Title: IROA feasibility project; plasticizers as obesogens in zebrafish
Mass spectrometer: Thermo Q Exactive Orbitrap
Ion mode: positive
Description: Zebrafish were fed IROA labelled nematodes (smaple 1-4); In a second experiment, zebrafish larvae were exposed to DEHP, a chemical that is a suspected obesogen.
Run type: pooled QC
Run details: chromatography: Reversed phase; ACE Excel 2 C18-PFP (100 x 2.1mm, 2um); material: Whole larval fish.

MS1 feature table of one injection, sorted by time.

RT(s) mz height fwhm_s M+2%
64 99.034 9.4e5 3 -
64 200.097 1.4e5 2 -
64 176.984 9.8e5 3 7
64 105.540 7.9e5 2 -
64 134.561 3.2e5 2 -
64 197.077 2.7e5 2 -
64 126.049 1.6e5 2 -
64 115.007 1.6e5 2 -
64 114.044 1.4e6 2 -
64 107.020 1.1e6 2 -
64 178.053 4.7e5 2 4
64 125.552 4.3e5 2 -
64 113.964 4.3e5 2 -
64 98.512 3.8e5 2 -
64 97.050 2.9e5 2 -
64 273.081 2.2e5 2 -
64 105.536 2.1e5 3 -
64 78.520 1.9e5 3 -
64 252.029 1.5e5 2 -
64 221.043 1.4e5 2 -
64 175.071 1.4e5 3 -
65 189.073 5.9e5 1 -
65 371.019 3.2e5 4 8
65 143.081 2.0e5 3 -
65 117.048 1.9e5 2 -
65 177.070 1.8e5 2 -
65 107.541 1.5e5 2 -
65 161.997 1.4e5 2 -
65 87.525 1.3e6 3 -
65 198.087 3.5e5 2 -
65 218.011 1.4e5 3 -
65 278.091 4.0e5 2 -
65 108.541 2.6e5 3 -
65 226.118 1.6e5 1 -
65 230.095 6.3e5 2 -
65 126.066 1.7e5 2 -
65 246.091 1.6e5 2 -
65 89.035 1.4e5 45 -
65 246.108 1.3e5 2 -
65 252.076 4.3e5 2 -
